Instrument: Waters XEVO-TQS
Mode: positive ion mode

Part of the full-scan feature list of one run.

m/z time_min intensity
192.082 3.46 2.4e7
215.206 3.46 2.3e7
192.208 3.46 2.2e7
191.578 3.46 2.2e7
191.641 3.46 2.2e7
214.450 3.46 2.1e7
215.269 3.46 1.7e7
487.209 3.46 8.1e6
227.681 3.46 6.9e6
227.870 3.46 6.7e6
318.664 3.49 1.4e7
334.542 3.49 9.3e6
227.933 3.49 8.7e6
207.834 3.49 8.6e6
207.582 3.49 8.4e6
207.771 3.49 8.3e6
227.744 3.49 6.2e6
156.042 3.53 3.1e7
155.979 3.53 2.8e7
156.105 3.53 2.8e7
155.790 3.53 2.8e7
155.916 3.53 2.7e7
155.727 3.53 2.7e7
155.664 3.53 2.7e7
155.538 3.53 2.7e7
156.168 3.53 2.6e7
155.475 3.53 2.4e7
156.231 3.53 1.8e7
318.916 3.53 1.7e7
318.979 3.53 1.6e7
318.853 3.53 1.5e7
318.790 3.53 1.5e7
319.042 3.53 1.4e7
318.727 3.53 1.4e7
318.475 3.53 1.4e7
319.105 3.53 1.3e7
318.601 3.53 1.2e7
318.349 3.53 1.2e7
318.412 3.53 1.2e7
318.538 3.53 1.2e7
319.168 3.53 1.0e7
240.031 3.53 1.0e7
207.708 3.53 1.0e7
137.644 3.53 9.8e6
138.022 3.53 9.5e6
259.122 3.53 8.9e6
208.086 3.53 8.6e6
239.653 3.53 7.6e6
317.467 3.53 7.1e6
207.645 3.53 7.1e6
155.853 3.56 3.0e7
333.849 3.56 2.7e7
155.601 3.56 2.7e7
334.290 3.56 2.7e7
155.412 3.56 2.2e7
155.349 3.56 1.4e7
317.908 3.56 1.1e7
156.294 3.56 1.0e7
239.716 3.56 9.2e6
258.492 3.56 8.6e6
259.185 3.56 7.9e6
486.957 3.56 7.4e6
239.590 3.56 7.2e6
318.286 3.56 7.0e6
305.181 3.59 3.2e7
305.370 3.59 2.5e7
318.034 3.59 1.0e7
317.971 3.59 1.0e7
317.656 3.59 9.5e6
318.097 3.59 9.4e6
258.429 3.59 8.1e6
258.366 3.59 6.6e6
317.404 3.59 6.3e6
304.551 3.63 4.4e7
304.614 3.63 3.5e7
305.118 3.63 3.3e7
305.244 3.63 3.2e7
305.055 3.63 3.1e7
304.740 3.63 2.9e7
305.496 3.63 1.1e7
317.845 3.63 1.1e7
317.782 3.63 9.3e6
487.083 3.63 8.1e6
459.549 3.63 6.9e6
253.010 3.63 6.5e6
486.894 3.66 8.2e6
486.831 3.66 7.7e6
151.316 3.66 7.3e6
487.461 3.66 6.9e6
487.525 3.66 5.6e6
317.719 3.73 9.2e6
317.593 3.73 7.9e6
317.530 3.73 7.1e6
186.852 3.76 2.2e7
187.041 3.76 2.1e7
186.915 3.76 2.1e7
186.978 3.76 2.0e7
186.663 3.76 2.0e7
187.104 3.76 1.8e7
186.789 3.76 1.8e7
186.600 3.76 1.8e7
186.726 3.76 1.7e7
186.537 3.76 1.6e7
186.474 3.76 1.6e7
187.167 3.76 1.5e7
187.230 3.76 1.4e7
186.411 3.76 1.3e7
362.328 3.76 1.3e7
169.399 3.76 6.3e6
239.779 3.79 7.8e6
318.223 3.79 7.0e6
333.723 3.83 3.0e7
240.031 3.83 8.1e6
240.220 3.83 8.0e6
239.716 3.83 7.6e6
239.653 3.83 7.5e6
240.094 3.86 9.7e6
239.968 3.86 9.7e6
305.496 3.86 9.5e6
239.842 3.86 8.8e6
239.905 3.86 8.6e6
144.700 3.86 6.3e6
362.455 3.89 8.8e6
240.283 3.89 8.6e6
240.157 3.89 8.0e6
226.736 3.89 8.0e6
240.346 3.89 7.1e6
305.559 3.89 6.5e6
144.574 3.89 5.9e6
227.177 3.93 9.1e6
226.862 3.93 8.7e6
226.673 3.93 8.3e6
226.988 3.96 1.1e7
226.799 3.96 1.0e7
227.114 3.96 9.0e6
318.160 3.96 8.7e6
226.610 3.96 8.1e6
226.484 3.96 7.3e6
227.051 3.99 8.4e6
229.004 4.03 1.8e7
318.538 4.03 8.5e6
274.874 4.03 6.5e6
228.878 4.06 1.8e7
229.257 4.06 1.2e7
263.344 4.06 1.2e7
260.382 4.06 6.1e6
153.017 4.06 6.0e6
263.785 4.09 2.6e7
263.722 4.09 2.4e7
228.941 4.09 2.2e7
228.815 4.09 1.9e7
229.068 4.09 1.8e7
228.689 4.09 1.7e7
228.626 4.09 1.7e7
228.752 4.09 1.7e7
228.563 4.09 1.6e7
229.130 4.09 1.6e7
229.194 4.09 1.4e7
228.500 4.09 1.4e7
228.437 4.09 1.1e7
228.374 4.09 8.1e6
152.765 4.09 6.2e6
458.982 4.09 5.9e6
152.828 4.09 5.6e6
263.596 4.13 2.2e7
263.470 4.16 2.0e7
302.975 4.16 1.0e7
302.912 4.16 1.0e7
302.660 4.16 8.9e6
302.723 4.16 8.8e6
302.597 4.16 8.6e6
303.101 4.16 8.2e6
302.471 4.16 6.7e6
303.227 4.16 6.4e6
264.478 4.16 5.9e6
302.408 4.16 5.8e6
221.696 4.20 3.8e7
303.038 4.20 9.0e6
302.786 4.20 8.8e6
302.849 4.20 8.8e6
302.534 4.20 7.5e6
303.164 4.20 7.4e6
221.822 4.23 4.1e7
221.948 4.23 4.0e7
221.885 4.23 3.9e7
222.011 4.23 3.8e7
221.759 4.23 3.8e7
222.074 4.23 3.6e7
222.137 4.23 3.5e7
221.633 4.23 3.5e7
222.200 4.23 3.3e7
221.570 4.23 3.3e7
221.507 4.23 3.1e7
221.444 4.23 2.5e7
222.263 4.23 2.3e7
221.381 4.23 1.7e7
243.937 4.30 4.9e6
264.100 4.33 2.5e7
264.163 4.33 2.2e7
264.226 4.33 1.7e7
282.183 4.33 9.5e6
264.793 4.33 5.4e6
264.856 4.33 5.1e6
263.974 4.36 2.5e7
263.659 4.36 2.2e7
208.716 4.36 1.1e7
281.742 4.36 1.1e7
208.842 4.36 1.1e7
209.031 4.36 1.0e7
208.968 4.36 1.0e7
208.905 4.36 9.8e6
209.094 4.36 9.1e6
209.157 4.36 8.5e6
208.527 4.36 8.3e6
208.653 4.36 7.7e6
208.590 4.36 7.1e6
244.000 4.36 5.5e6
263.848 4.40 2.4e7
263.911 4.40 2.4e7
264.037 4.40 2.4e7
263.533 4.40 2.1e7
263.407 4.40 1.7e7
281.868 4.40 1.0e7
231.021 4.40 1.0e7
208.779 4.40 9.3e6
281.427 4.40 7.8e6
97.256 4.40 6.2e6
243.811 4.40 5.0e6
243.685 4.40 5.0e6
230.895 4.43 1.1e7
230.643 4.43 1.1e7
230.769 4.43 1.0e7
231.084 4.43 1.0e7
230.391 4.43 5.9e6
226.862 4.46 3.5e7
226.988 4.46 3.3e7
226.925 4.46 3.2e7
227.240 4.46 2.5e7
115.339 4.46 2.4e7
230.832 4.46 1.1e7
264.919 4.46 5.5e6
264.982 4.46 5.4e6
264.604 4.46 4.9e6
226.799 4.50 3.4e7
226.736 4.50 3.2e7
227.051 4.50 3.1e7
226.673 4.50 3.1e7
226.610 4.50 3.0e7
227.177 4.50 3.0e7
227.114 4.50 2.9e7
226.547 4.50 2.7e7
226.484 4.50 2.5e7
226.421 4.50 1.6e7
230.517 4.50 8.6e6
264.415 4.50 7.4e6
231.273 4.50 5.2e6
264.730 4.50 4.7e6
231.147 4.53 1.2e7
230.706 4.53 1.2e7
230.958 4.53 1.1e7
230.454 4.53 8.9e6
231.210 4.53 7.9e6
264.667 4.53 4.7e6
281.931 4.56 1.1e7
282.120 4.56 1.0e7
281.616 4.56 1.0e7
281.805 4.56 1.0e7
230.580 4.56 9.8e6
281.553 4.56 9.6e6
281.490 4.56 9.4e6
281.364 4.56 6.6e6
281.994 4.60 1.1e7
282.057 4.60 9.9e6
281.679 4.60 9.5e6
272.858 4.60 7.1e6
272.669 4.60 6.8e6
272.795 4.60 6.5e6
273.110 4.60 6.1e6
272.921 4.60 5.8e6
272.732 4.60 5.6e6
272.417 4.60 5.1e6
155.979 4.63 5.9e6
272.606 4.63 5.1e6
155.916 4.66 6.2e6
155.727 4.66 6.1e6
174.377 4.66 6.0e6
156.042 4.66 5.7e6
173.495 4.70 1.6e7
174.755 4.70 6.2e6
201.092 4.73 2.4e7
200.777 4.73 2.3e7
200.966 4.73 2.2e7
201.155 4.73 2.2e7
173.999 4.73 2.0e7
173.621 4.73 1.9e7
200.525 4.73 1.8e7
200.462 4.73 1.5e7
260.382 4.73 7.4e6
174.818 4.73 6.4e6
174.692 4.73 6.0e6
172.298 4.76 4.5e7
200.903 4.76 2.4e7
200.840 4.76 2.3e7
200.714 4.76 2.2e7
201.029 4.76 2.1e7
200.588 4.76 2.1e7
174.062 4.76 2.0e7
200.651 4.76 1.9e7
201.218 4.76 1.6e7
200.399 4.76 1.2e7
260.508 4.76 8.1e6
261.201 4.76 7.4e6
322.949 4.76 6.6e6
174.881 4.76 5.9e6
69.091 4.80 2.7e7
68.965 4.80 2.7e7
68.839 4.80 2.7e7
69.028 4.80 2.7e7
68.587 4.80 2.7e7
68.776 4.80 2.7e7
68.713 4.80 2.7e7
68.902 4.80 2.6e7
69.154 4.80 2.4e7
68.524 4.80 2.4e7
68.650 4.80 2.4e7
69.217 4.80 2.0e7
68.461 4.80 1.8e7
260.760 4.80 1.1e7
260.949 4.80 1.0e7
260.634 4.80 1.0e7
261.012 4.80 9.2e6
260.445 4.80 8.7e6
261.138 4.80 8.6e6
247.214 4.80 6.6e6
322.823 4.80 6.6e6
322.571 4.80 6.4e6
175.007 4.80 6.3e6
175.133 4.80 5.2e6
246.206 4.83 4.4e7
83.016 4.83 3.9e7
82.890 4.83 3.9e7
82.953 4.83 3.7e7
82.701 4.83 3.7e7
82.827 4.83 3.6e7
82.638 4.83 3.5e7
82.575 4.83 3.5e7
83.079 4.83 3.5e7
82.764 4.83 3.4e7
83.142 4.83 3.4e7
83.205 4.83 3.2e7
82.512 4.83 3.2e7
82.449 4.83 2.5e7
173.873 4.83 2.0e7
260.823 4.83 1.1e7
208.779 4.83 1.0e7
260.697 4.83 1.0e7
260.886 4.83 1.0e7
209.031 4.83 9.7e6
208.716 4.83 8.9e6
208.905 4.83 8.6e6
246.899 4.83 8.2e6
209.094 4.83 8.1e6
260.571 4.83 8.1e6
178.976 4.83 7.8e6
208.653 4.83 7.7e6
179.039 4.83 7.7e6
178.724 4.83 7.4e6
179.103 4.83 7.4e6
178.598 4.83 7.3e6
209.157 4.83 7.3e6
178.787 4.83 6.7e6
322.760 4.83 6.7e6
322.697 4.83 6.6e6
323.012 4.83 6.2e6
322.886 4.83 6.1e6
227.303 4.83 5.8e6
323.075 4.83 5.5e6
178.472 4.83 5.3e6
246.269 4.86 3.1e7
266.305 4.86 1.8e7
246.962 4.86 9.3e6
208.968 4.86 8.9e6
247.088 4.86 8.7e6
178.913 4.86 8.6e6
174.314 4.86 8.6e6
247.151 4.86 8.0e6
208.842 4.86 7.9e6
247.025 4.86 7.7e6
178.661 4.86 6.4e6
282.246 4.90 1.8e7
191.011 4.90 1.4e7
190.948 4.90 1.4e7
190.633 4.90 1.2e7
190.444 4.90 1.1e7
267.943 4.90 1.0e7
267.628 4.90 9.6e6
268.069 4.90 9.5e6
178.850 4.90 8.1e6
340.780 4.90 6.9e6
320.680 4.90 6.7e6
